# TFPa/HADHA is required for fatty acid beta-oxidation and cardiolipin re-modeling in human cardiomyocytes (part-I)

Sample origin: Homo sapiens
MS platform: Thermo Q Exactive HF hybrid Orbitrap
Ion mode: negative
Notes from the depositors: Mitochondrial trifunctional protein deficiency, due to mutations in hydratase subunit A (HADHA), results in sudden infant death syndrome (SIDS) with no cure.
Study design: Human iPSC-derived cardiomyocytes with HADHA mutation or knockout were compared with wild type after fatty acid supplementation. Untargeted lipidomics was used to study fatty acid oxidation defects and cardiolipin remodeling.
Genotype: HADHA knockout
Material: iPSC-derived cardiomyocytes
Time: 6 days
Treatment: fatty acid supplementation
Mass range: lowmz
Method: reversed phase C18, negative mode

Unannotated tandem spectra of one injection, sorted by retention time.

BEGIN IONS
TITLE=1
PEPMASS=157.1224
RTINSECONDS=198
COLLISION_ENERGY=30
113.925 100
157.123 50
98.938 36
130.040 5
END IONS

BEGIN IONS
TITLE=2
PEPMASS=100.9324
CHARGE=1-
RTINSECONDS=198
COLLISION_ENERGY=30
100.932 100
99.925 75
101.097 1
END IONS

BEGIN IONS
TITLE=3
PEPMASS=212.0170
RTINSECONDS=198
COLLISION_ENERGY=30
148.112 100
146.096 45
92.049 29
141.000 28
136.043 21
156.012 19
END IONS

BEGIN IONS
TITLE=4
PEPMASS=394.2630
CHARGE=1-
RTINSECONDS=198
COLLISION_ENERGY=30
220.210 100
378.783 63
349.294 51
END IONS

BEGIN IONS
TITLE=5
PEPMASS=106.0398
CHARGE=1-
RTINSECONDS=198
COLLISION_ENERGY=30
106.040 100
85.920 3
98.101 3
95.957 3
74.092 3
93.970 2
97.997 2
91.080 2
95.082 2
90.014 2
100.910 2
78.929 2
END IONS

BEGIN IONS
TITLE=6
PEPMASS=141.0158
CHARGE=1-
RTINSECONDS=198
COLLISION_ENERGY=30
141.020 100
114.009 61
109.181 48
78.405 47
110.602 45
END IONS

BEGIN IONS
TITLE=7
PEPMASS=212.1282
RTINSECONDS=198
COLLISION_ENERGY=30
148.112 100
146.097 44
141.001 29
92.049 26
136.043 22
156.011 20
END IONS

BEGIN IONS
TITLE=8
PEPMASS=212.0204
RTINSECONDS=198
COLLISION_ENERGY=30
148.112 100
146.097 41
141.000 29
92.049 27
136.043 19
156.012 18
134.027 6
END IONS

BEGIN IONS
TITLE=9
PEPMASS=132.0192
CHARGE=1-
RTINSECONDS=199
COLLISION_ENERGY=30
77.013 100
91.029 48
70.046 21
END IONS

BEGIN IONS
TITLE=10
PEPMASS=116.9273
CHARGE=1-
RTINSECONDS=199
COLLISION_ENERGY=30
116.927 100
99.925 20
90.008 4
END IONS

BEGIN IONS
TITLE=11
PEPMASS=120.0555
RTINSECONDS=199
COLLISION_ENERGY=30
120.056 100
89.941 6
88.971 5
END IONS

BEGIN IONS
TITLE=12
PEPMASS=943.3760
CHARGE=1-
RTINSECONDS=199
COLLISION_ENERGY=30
943.376 100
78.958 12
329.191 7
571.165 4
901.373 2
551.221 2
235.835 1
END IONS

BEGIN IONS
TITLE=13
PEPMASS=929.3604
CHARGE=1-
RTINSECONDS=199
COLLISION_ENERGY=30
929.361 100
78.958 68
901.365 22
571.166 20
409.159 5
149.000 3
END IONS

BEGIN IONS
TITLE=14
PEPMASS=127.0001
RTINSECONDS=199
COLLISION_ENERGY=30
93.096 100
91.851 85
81.742 83
91.609 81
100.771 78
END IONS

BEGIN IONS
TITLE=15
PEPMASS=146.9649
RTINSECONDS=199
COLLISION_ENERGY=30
103.276 100
END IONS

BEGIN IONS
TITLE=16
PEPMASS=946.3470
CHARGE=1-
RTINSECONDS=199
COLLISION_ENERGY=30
78.958 100
421.159 58
422.163 52
304.250 21
492.204 15
330.194 15
884.355 13
572.175 12
902.368 11
186.975 11
704.206 10
594.348 10
872.590 9
146.975 9
END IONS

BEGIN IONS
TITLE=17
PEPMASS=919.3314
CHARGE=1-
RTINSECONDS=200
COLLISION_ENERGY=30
919.332 100
428.140 3
501.397 3
130.031 3
147.955 3
END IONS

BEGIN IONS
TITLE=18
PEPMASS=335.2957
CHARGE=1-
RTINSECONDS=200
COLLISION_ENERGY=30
335.296 100
265.048 2
214.825 2
END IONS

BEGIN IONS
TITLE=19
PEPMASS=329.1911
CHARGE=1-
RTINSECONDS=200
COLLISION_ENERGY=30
329.191 100
314.168 9
313.160 3
283.264 1
END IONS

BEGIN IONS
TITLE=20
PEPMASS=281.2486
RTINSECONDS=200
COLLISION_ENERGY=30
281.249 100
220.706 1
END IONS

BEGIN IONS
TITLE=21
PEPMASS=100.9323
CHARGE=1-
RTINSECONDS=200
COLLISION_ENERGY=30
100.932 100
80.960 2
END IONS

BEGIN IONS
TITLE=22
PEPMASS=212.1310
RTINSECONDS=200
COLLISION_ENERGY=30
148.112 100
146.097 43
141.001 29
92.049 26
136.043 22
156.011 20
END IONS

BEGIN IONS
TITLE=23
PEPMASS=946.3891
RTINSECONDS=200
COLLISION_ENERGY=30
946.386 100
78.958 12
421.157 7
422.157 7
213.766 5
884.358 4
491.198 2
902.367 2
492.203 2
329.194 2
90.985 1
615.321 1
330.197 1
584.451 1
END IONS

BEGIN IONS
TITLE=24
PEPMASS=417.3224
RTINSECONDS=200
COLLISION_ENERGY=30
335.295 100
318.005 55
124.097 44
201.798 43
END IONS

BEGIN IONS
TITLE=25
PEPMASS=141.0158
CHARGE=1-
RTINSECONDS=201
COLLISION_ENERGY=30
141.019 100
113.488 63
132.830 54
74.542 51
END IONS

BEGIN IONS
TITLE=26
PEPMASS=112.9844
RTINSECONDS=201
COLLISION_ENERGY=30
82.863 100
97.198 95
80.368 91
END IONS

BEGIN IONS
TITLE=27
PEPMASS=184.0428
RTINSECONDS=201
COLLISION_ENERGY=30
184.043 100
166.033 12
76.969 6
157.051 4
94.979 2
END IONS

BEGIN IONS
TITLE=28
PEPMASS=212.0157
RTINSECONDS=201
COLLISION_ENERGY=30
148.112 100
146.097 48
141.000 28
92.049 28
156.012 21
136.043 19
134.027 5
END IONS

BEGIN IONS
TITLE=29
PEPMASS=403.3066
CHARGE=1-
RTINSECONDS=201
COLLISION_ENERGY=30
403.307 100
331.267 13
216.984 9
387.273 8
313.257 6
165.105 3
END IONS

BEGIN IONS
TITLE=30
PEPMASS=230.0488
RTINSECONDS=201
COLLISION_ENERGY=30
217.581 100
131.845 27
208.747 26
109.274 26
82.952 24
164.247 24
98.512 23
END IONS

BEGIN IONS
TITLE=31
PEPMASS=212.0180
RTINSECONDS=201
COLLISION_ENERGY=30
148.112 100
146.096 40
141.000 30
92.049 27
156.012 21
136.043 20
END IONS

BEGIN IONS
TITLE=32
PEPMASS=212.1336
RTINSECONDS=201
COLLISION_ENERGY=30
148.112 100
146.097 46
141.000 32
92.049 32
136.043 22
156.012 21
134.027 6
END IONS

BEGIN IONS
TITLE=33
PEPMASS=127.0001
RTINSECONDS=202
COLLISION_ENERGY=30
88.949 100
109.011 96
END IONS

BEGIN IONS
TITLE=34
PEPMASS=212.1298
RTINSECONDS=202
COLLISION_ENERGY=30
148.112 100
146.097 42
141.000 35
92.049 31
136.043 20
156.012 19
134.027 5
END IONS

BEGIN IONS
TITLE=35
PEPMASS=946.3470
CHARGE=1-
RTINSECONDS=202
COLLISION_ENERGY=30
304.238 100
111.151 56
268.911 55
218.217 45
END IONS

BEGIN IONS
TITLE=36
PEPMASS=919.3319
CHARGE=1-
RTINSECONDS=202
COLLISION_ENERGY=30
919.332 100
73.891 8
411.228 8
468.035 8
304.372 8
END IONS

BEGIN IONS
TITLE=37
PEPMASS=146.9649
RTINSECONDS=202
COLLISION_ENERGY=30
140.247 100
END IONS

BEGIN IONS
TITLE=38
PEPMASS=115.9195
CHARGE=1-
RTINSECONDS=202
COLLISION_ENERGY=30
115.920 100
89.013 82
78.114 8
END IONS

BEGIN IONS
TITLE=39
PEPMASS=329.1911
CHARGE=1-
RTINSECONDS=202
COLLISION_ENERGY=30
329.191 100
141.016 6
314.168 6
246.981 4
313.161 3
204.970 3
306.082 1
141.054 1
134.024 1
266.852 1
END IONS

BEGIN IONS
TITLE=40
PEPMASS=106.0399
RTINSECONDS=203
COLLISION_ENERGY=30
106.040 100
91.199 3
70.162 3
86.120 3
END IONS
